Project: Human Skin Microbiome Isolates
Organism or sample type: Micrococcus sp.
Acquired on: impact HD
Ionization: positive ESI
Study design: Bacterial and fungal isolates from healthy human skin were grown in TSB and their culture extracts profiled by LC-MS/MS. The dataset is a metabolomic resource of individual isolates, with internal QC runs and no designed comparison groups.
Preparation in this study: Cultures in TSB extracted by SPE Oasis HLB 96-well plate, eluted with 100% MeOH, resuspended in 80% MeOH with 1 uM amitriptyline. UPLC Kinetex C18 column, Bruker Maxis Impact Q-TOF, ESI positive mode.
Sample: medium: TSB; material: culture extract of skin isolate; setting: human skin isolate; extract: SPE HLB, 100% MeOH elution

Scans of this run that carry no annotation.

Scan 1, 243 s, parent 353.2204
strong (>30%): 193.0791 351.2052 353.2201
medium (5-30%): 130.9785 140.0103 148.9889 175.0644
weak (<5%): 72.0478 81.0388 84.0491 102.0634 110.0428 149.0416 166.9547 167.0409 194.0809 207.0957 335.2108

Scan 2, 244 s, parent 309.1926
strong (>30%): 307.1763
medium (5-30%): 81.0385 91.0254 99.0514 107.0579 109.0745 121.0056 131.0596 133.0761 141.1040 149.0730 165.0705 167.0385 185.0517 193.1018 213.0493 266.1144 309.1918

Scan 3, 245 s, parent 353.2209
strong (>30%): 208.0949 351.2057 353.2207
medium (5-30%): 130.9754 160.0897 193.0796 203.0880 209.0991 235.1548 254.1017 255.1054 259.1560 335.2074
weak (<5%): 86.0655 140.0116 143.0630 175.0647 185.1131

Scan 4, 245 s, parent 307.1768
strong (>30%): 307.1763
medium (5-30%): 165.0686 167.0376 185.0495 241.1421
weak (<5%): 95.0204 105.0400 121.0013 145.0781 148.9872 172.0535 177.0692 186.0555 193.1012 195.0719 199.0954 213.0450

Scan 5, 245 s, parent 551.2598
strong (>30%): 280.1320 308.1281
medium (5-30%): 185.0511 213.0504 244.1141 281.1352 309.1303 549.3733
weak (<5%): 147.0538 167.0390 229.1382 264.1013 548.3654

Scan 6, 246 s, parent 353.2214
strong (>30%): 353.2204
medium (5-30%): 208.0950 254.1014 259.1537 335.2080 351.2050
weak (<5%): 120.0541 130.0399 130.9769 158.0686 160.0926 181.0806 185.1107 203.0891 209.0968 235.1519 255.1072 270.1698

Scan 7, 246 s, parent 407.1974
strong (>30%): 407.1976
medium (5-30%): 351.1323
weak (<5%): 110.0437 129.0804 156.0164 164.9605 202.0290 244.0226 263.0653 290.0988 308.1093 322.1262 350.1242 352.1355 405.2156 405.2555

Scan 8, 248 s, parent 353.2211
strong (>30%): 353.2208
medium (5-30%): 185.1130 270.1723 335.2076 351.2062
weak (<5%): 107.0560 130.9771 131.0606 148.9885 167.0017 207.0374 209.1039 211.0324 247.0710 267.1124 275.0827 310.1083 351.1697

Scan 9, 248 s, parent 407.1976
strong (>30%): 407.1973
medium (5-30%): 351.1308
weak (<5%): 105.0423 120.0548 129.0791 130.9775 148.9905 171.0437 197.1042 211.1253 235.1074 244.0259 263.0682 352.1362 369.1783 391.1948 405.2139 405.2552

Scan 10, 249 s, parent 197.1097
strong (>30%): 98.0304 124.0857 154.0511 197.1099
medium (5-30%): 70.0316 72.0479 100.0452 126.0538 130.9776 137.0480 141.1146 153.0436 155.0495 169.1112 180.0812 195.0946
weak (<5%): 151.1005 183.0750

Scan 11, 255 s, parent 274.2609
strong (>30%): 274.2613
medium (5-30%): 88.0459 102.0612 106.0581 130.9772 148.9901 230.2318 256.2491
weak (<5%): 70.0281 105.0425 135.0543 162.1035 167.0009 191.0652 257.2489

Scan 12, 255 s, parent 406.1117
strong (>30%): 334.1233 362.1176 406.1129
medium (5-30%): 130.0398 167.0524 209.0519 233.0536 234.0567 333.1129 335.1285 345.1189 360.1090 361.1113 363.1218 388.0960 403.2402 404.2375
weak (<5%): 148.9873

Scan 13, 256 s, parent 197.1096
strong (>30%): 98.0303 124.0860 154.0506 197.1089
medium (5-30%): 70.0316 72.0476 79.0244 100.0459 111.9998 125.0883 141.1166 148.9949 153.0412 169.1116 180.0776
weak (<5%): 130.9769 170.1136

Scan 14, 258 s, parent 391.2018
strong (>30%): 391.2023
medium (5-30%): 389.2138
weak (<5%): 70.0320 102.0625 105.0395 133.0754 161.1089 171.0407 183.0915 195.0636 200.0168 201.1054 209.0454 239.0866 299.0534 373.1763 374.1776 375.1787

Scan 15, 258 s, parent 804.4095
strong (>30%): 804.4083
medium (5-30%): 802.4108
weak (<5%): 120.0547 150.9848 155.0558 189.0667 229.1387 263.1258 334.2027 336.1780 337.1849 360.1825 364.2016 375.2529 391.1981 445.1682 463.1820 662.3006

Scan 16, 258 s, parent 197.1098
strong (>30%): 70.0324 98.0306 124.0849 154.0515 197.1100
medium (5-30%): 72.0471 100.0466 112.0007 126.0507 127.0609 141.1166 153.0445 155.0514 169.1109
weak (<5%): 125.0936 136.0222 195.0941

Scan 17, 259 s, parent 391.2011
strong (>30%): 389.2128 391.2014
medium (5-30%): 84.0494 148.9900 209.0440 373.1749
weak (<5%): 120.0573 161.1056 166.9976 176.9868 177.1025 201.1054 210.0482 211.0524 232.1545 233.1494 297.0622 374.1796

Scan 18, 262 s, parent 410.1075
strong (>30%): 364.1003 374.0841 375.0866 392.0943
medium (5-30%): 336.1055 337.0948 365.1055 376.0901 393.0991 407.1834 410.1086
weak (<5%): 148.9917 211.1325 227.0586 335.1341 346.0856 375.1523 390.1810

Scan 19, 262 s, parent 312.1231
strong (>30%): 167.0390 185.0515 266.1157
medium (5-30%): 168.0425 186.0554 195.0364 213.0488 248.1037 267.1190
weak (<5%): 140.0267 181.0568 194.0517 214.0522 249.1067 295.0489 312.1238

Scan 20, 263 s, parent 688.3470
strong (>30%): 183.1292 211.1267 335.1411 363.1375
medium (5-30%): 70.0313 116.0436 184.1321 212.1291 229.1385 268.0593 326.1983 336.1440 364.1387 460.1949
weak (<5%): 250.0461 269.0607 327.1976 461.1950

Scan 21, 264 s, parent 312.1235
strong (>30%): 167.0391 185.0513 266.1149
medium (5-30%): 168.0420 181.0565 186.0546 195.0358 213.0483 248.1033 267.1190
weak (<5%): 140.0262 194.0498 214.0517 249.1068 295.0462 312.1209

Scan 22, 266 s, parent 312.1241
strong (>30%): 167.0386 185.0520 266.1143
medium (5-30%): 130.9772 148.9918 168.0441 181.0583 186.0537 194.0548 195.0360 213.0474 248.1030 267.1215 268.0815 295.0478 298.0371
weak (<5%): 95.0562 256.2497

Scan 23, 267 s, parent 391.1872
strong (>30%): 359.1591 374.1835 391.1866
medium (5-30%): 154.9933 211.0614 227.0571 318.1183 335.1222 360.1629 375.1867 376.1829
weak (<5%): 179.0331 195.0282 195.0656 212.0648 303.0940 336.1264 361.1587

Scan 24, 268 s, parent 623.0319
strong (>30%): 477.9854 540.0038 558.0153 623.0320
medium (5-30%): 289.9319 331.9451 351.9497 393.9640 413.1681 413.9712 415.9658 455.9830 475.9901 541.0056 621.4187
weak (<5%): 291.9268 373.9564 457.9791

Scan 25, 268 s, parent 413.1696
strong (>30%): 154.9882 266.1153 413.1695
medium (5-30%): 98.9560 130.9772 148.9889 167.0395 185.0506 195.0361 213.0479 248.1068 267.1173 294.1071 391.1902 392.1864
weak (<5%): 172.9992 196.9989 214.0383

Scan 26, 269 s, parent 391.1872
strong (>30%): 359.1597 374.1831 391.1866
medium (5-30%): 211.0610 227.0577 318.1185 335.1210 360.1631 375.1867 376.1838
weak (<5%): 154.9940 181.0480 195.0292 195.0650 212.0649 303.0933 336.1248 361.1597

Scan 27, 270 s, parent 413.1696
strong (>30%): 154.9877 266.1153 413.1693
medium (5-30%): 98.9561 119.0640 120.0556 129.0779 130.9784 167.0392 169.1115 185.0528 213.0487 248.1030 267.1187 391.1844 398.0603 399.0598
weak (<5%): 153.0378

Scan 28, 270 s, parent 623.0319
strong (>30%): 477.9854 540.0038 623.0322
medium (5-30%): 289.9320 331.9433 351.9518 393.9645 413.9714 415.9649 455.9836 457.9783 475.9903 541.0073 558.0150
weak (<5%): 329.9485 373.9576 395.9594

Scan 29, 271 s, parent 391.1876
strong (>30%): 359.1584 374.1830 391.1897
medium (5-30%): 154.9924 211.0621 227.0586 318.1143 335.1218 360.1638 375.1867 376.1872 389.2166
weak (<5%): 165.0703 195.0614 212.0632 303.0915 319.1240 336.1250

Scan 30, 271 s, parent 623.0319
strong (>30%): 477.9851 540.0035 558.0142 623.0311
medium (5-30%): 289.9318 331.9435 351.9503 393.9630 413.9715 415.9666 455.9834 457.9797 475.9898 541.0088
weak (<5%): 287.9354 353.9452

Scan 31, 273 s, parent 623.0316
strong (>30%): 477.9844 540.0038 558.0153 623.0310
medium (5-30%): 289.9314 331.9445 351.9520 393.9633 413.9707 415.9654 455.9832 457.9778 475.9905 541.0073
weak (<5%): 395.9589

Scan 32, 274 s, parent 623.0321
strong (>30%): 477.9855 540.0035 558.0143 623.0316
medium (5-30%): 289.9321 331.9446 351.9531 393.9642 413.9714 415.9666 455.9826 475.9887 541.0065
weak (<5%): 269.9252 333.9378 395.9588 457.9781

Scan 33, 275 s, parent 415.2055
strong (>30%): 119.0586
medium (5-30%): 107.0574 120.0631 135.0556
weak (<5%): 91.0245 117.0424 133.0410 375.1918

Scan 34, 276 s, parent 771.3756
strong (>30%): 397.1742
medium (5-30%): 398.1775 399.1755 415.1853 416.1890
weak (<5%): 590.2714 590.7739

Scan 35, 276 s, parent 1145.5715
strong (>30%): 397.1743
medium (5-30%): 398.1779 399.1748 415.1852 416.1890 771.3752
weak (<5%): 772.3786

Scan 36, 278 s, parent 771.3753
strong (>30%): 397.1743
medium (5-30%): 398.1776 399.1745 415.1851 416.1887
weak (<5%): 590.2715 590.7723

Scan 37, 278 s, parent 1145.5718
strong (>30%): 397.1744
medium (5-30%): 398.1779 399.1754 415.1855 416.1885 771.3749
weak (<5%): 772.3779

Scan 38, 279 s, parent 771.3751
strong (>30%): 397.1746
medium (5-30%): 398.1786 399.1747 415.1843
weak (<5%): 416.1909 417.1866

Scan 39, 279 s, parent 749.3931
strong (>30%): 375.1913
medium (5-30%): 171.0563 263.1239 335.2061 360.1822 376.1938 437.1928
weak (<5%): 120.0569 155.0632 197.1098 226.1029 231.0792 358.1886 359.1826 377.1819 377.2300 379.1793 438.2025

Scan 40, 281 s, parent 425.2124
strong (>30%): 266.1154
medium (5-30%): 130.9770 148.9897 167.0393 185.0521 213.0481 248.1035 267.1186 280.1318
weak (<5%): 186.0544 195.0379 249.1073 268.1193 281.1320 294.1104

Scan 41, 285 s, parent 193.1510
strong (>30%): 107.0316 108.0396 150.0928 151.1001 193.1514
medium (5-30%): 98.0308 109.0479 121.0491 122.0577 123.0650 135.0194 135.0678 136.0737 149.0877 152.0996 178.1255
weak (<5%): 94.0373 130.9760

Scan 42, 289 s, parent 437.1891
strong (>30%): 280.1318
medium (5-30%): 185.0510 195.0351 212.0634 213.0482 262.1204 281.1343 303.1048 397.1703 437.1890
weak (<5%): 140.0473 167.0441 171.0432 263.1242 308.1270 398.1784 415.1909 435.2666

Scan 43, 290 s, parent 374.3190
strong (>30%): 255.2175
medium (5-30%): 256.2217 343.1638 358.1873 359.1918
weak (<5%): 95.0553 130.9770 148.9881 167.0006 179.0324 211.0633 223.0316 257.2246 302.1223 319.1234 344.1653 374.3235

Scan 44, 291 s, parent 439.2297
strong (>30%): 280.1311
medium (5-30%): 167.0372 185.0521 213.0484 281.1362 308.1296 397.1744 437.1875
weak (<5%): 110.0423 130.9764 186.0484 195.0367 212.0648 224.0643 262.1183 303.1088 367.1381 398.1772

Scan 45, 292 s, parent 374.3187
strong (>30%): 255.2174
medium (5-30%): 130.9776 211.0611 256.2215 343.1642 358.1879 359.1933
weak (<5%): 148.9882 154.9929 257.2253 302.1253 319.1288 344.1710 374.3226

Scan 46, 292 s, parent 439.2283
strong (>30%): 280.1323 437.1878
medium (5-30%): 130.9750 167.0383 185.0504 186.0548 213.0473 281.1326 303.1076 308.1277 397.1758 398.1742
weak (<5%): 124.9119 183.1300 196.0390 229.1417 327.2101 423.1803

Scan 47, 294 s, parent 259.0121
strong (>30%): 130.9763 148.9890
medium (5-30%): 98.9458 116.9585 166.9568 167.0010
weak (<5%): 184.9668

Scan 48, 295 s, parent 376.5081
strong (>30%): 148.9897 154.9900 255.2172 358.1889
medium (5-30%): 98.9563 123.0916 130.9778 148.0507 166.9554 171.0455 211.0597 223.0306 256.2248 297.2251 343.1705 344.1708 359.1886 374.3200

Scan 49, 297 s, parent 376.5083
strong (>30%): 130.9768 148.9888 154.9892 358.1881
medium (5-30%): 98.9551 109.0731 120.0646 167.0000 185.0806 197.1128 211.0616 211.1248 223.0337 230.1319 255.2193 319.1241 343.1590 359.1909

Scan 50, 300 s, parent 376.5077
strong (>30%): 130.9762 148.9901 154.9878 167.0009 223.0301 319.1239 343.1609 358.1844 359.1946
medium (5-30%): 70.0312 95.0539 98.9575 109.0734 171.0405 211.0597 255.2157 360.1887 374.2303

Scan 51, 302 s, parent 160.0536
strong (>30%): 130.0402 160.0530
medium (5-30%): 82.9492 83.9816 105.0405 112.9665 115.0264 117.0309 131.0428 132.0563 133.0306 143.0504 158.0390

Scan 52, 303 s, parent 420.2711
strong (>30%): 130.9764 148.9890 179.0180
medium (5-30%): 98.9460 106.9883 119.9860 122.0011 150.0336 160.0219 167.0013 196.0435 240.9991 299.2467 312.2425 313.2455 341.2595 342.2637 344.2149

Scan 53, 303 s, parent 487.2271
strong (>30%): 487.2285
medium (5-30%): 142.9150 167.0040 177.0658 207.0802 239.1103 313.2639 397.1830 485.3144
weak (<5%): 152.0595 171.0398 269.1200 367.2742

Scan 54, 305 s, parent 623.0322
strong (>30%): 477.9853 540.0042 558.0160 623.0316
medium (5-30%): 289.9314 331.9442 351.9527 393.9636 413.9718 415.9662 455.9828 457.9780 475.9893 541.0046
weak (<5%): 291.9265 353.9469

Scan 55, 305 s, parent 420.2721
strong (>30%): 130.9763 148.9882 167.0013 179.0165 196.0443 312.2427
medium (5-30%): 75.0122 100.9626 112.9655 119.9851 133.0088 161.0039 178.0338 266.2311 287.9350 299.2437 313.2492 393.9650

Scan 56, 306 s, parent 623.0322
strong (>30%): 477.9845 540.0036 558.0150 623.0309
medium (5-30%): 289.9312 331.9441 351.9518 393.9642 413.9700 415.9658 455.9836 457.9790 475.9905 541.0059
weak (<5%): 291.9287 353.9485 620.3165 620.3817

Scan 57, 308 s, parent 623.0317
strong (>30%): 477.9851 540.0041 558.0156 623.0317
medium (5-30%): 269.9236 289.9308 331.9437 351.9513 393.9652 413.9710 415.9669 455.9836 457.9786 475.9906 541.0052 620.3140
weak (<5%): 290.9153 395.9602

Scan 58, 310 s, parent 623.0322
strong (>30%): 477.9854 540.0040 623.0322
medium (5-30%): 289.9315 331.9440 351.9514 393.9630 413.9717 415.9670 455.9820 457.9795 475.9885 541.0071 558.0145
weak (<5%): 269.9246 559.0198 620.3129

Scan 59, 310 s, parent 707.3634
strong (>30%): 707.3646
weak (<5%): 538.4906 644.0190

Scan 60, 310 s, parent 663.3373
strong (>30%): 663.3384
weak (<5%): 207.0846 337.2243 381.2303 466.2221 543.3874

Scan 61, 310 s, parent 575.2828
strong (>30%): 575.2848
medium (5-30%): 211.1304 223.1356 226.1026 455.3271
weak (<5%): 158.9402

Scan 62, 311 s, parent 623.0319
strong (>30%): 477.9861 540.0036 623.0319
medium (5-30%): 289.9313 331.9425 351.9501 393.9648 413.9699 415.9662 455.9837 457.9777 475.9893 541.0068 558.0146
weak (<5%): 290.9157 353.9478 391.9686

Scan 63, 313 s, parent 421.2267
strong (>30%): 130.9765 146.9579 148.9894 221.0382 321.1340 419.1789 421.2265
medium (5-30%): 112.9641 118.9810 125.9661 140.0427 167.0030 203.0277 223.0371 289.9325 322.1385 322.2601 419.2739

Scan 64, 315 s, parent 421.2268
strong (>30%): 130.9762 146.9576 321.1311 324.2793 421.2247
medium (5-30%): 100.0108 112.9636 116.9577 148.9887 203.0294 205.0184 221.0376 322.1346 322.2628 325.2801 404.2395 419.1756
weak (<5%): 166.9989

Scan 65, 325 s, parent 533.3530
strong (>30%): 533.3531
medium (5-30%): 404.1938 411.1762 421.2208 531.3677
weak (<5%): 171.0537 278.1586 309.0999 405.2058 411.6654 422.2271 531.3223

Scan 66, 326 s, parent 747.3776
strong (>30%): 747.3769
weak (<5%): 195.0664 211.0606 353.1478 489.2792 517.2757 518.2793 519.2866 534.2770 537.3049 538.3054 568.2826 569.2878 583.2484 691.3160 692.3187 730.3755 731.3793

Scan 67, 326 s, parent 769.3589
strong (>30%): 769.3587
medium (5-30%): 556.2590 558.2737 559.2776 574.2730 751.3553 752.3540 753.3591 754.3582
weak (<5%): 515.2208 540.2586 543.2496 557.2639 560.2802 590.2668 709.2952 737.3173 755.3649

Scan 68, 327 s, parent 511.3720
strong (>30%): 178.0656 206.0634 224.0783 234.0605 252.0715 509.3087
medium (5-30%): 161.0378 189.0355 207.0684 208.0781 235.0589 251.0906 253.0775 309.2722 310.2722 336.2095 364.2043 508.3174

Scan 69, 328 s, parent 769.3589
strong (>30%): 752.3553 769.3583
medium (5-30%): 437.1859 543.2461 556.2582 558.2819 751.3457 753.3555 754.3693
weak (<5%): 455.1989 492.8209 559.2860 574.2604 575.2778 590.2501

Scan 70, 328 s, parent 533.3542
strong (>30%): 533.3535
medium (5-30%): 311.2812 421.2253
weak (<5%): 177.0688 404.2052 439.1796 531.3712

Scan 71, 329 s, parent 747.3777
strong (>30%): 747.3768
weak (<5%): 168.0274 194.9829 211.0627 277.0739 293.1748 455.1967 489.2844 520.2772 534.2802 535.2930 537.3002 568.2841 584.2760 691.3155 692.3105 730.3672 731.3854

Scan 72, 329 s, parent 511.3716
strong (>30%): 178.0659 206.0631 224.0754 234.0603 252.0731 311.2846 509.3128
medium (5-30%): 136.0521 161.0358 207.0635 225.0763 251.0850 253.0773 309.2682 312.2814 341.2971 364.2018 508.3308

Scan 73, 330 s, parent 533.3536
strong (>30%): 311.2843 533.3530
medium (5-30%): 421.2310 531.3606
weak (<5%): 102.0628 171.0403 312.2889 404.1969 422.2247

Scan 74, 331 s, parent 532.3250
strong (>30%): 311.2831
medium (5-30%): 102.0621 229.1392 312.2868 408.3382 421.2294 529.3419 532.3269
weak (<5%): 150.9898 155.0579 404.2045 530.3535
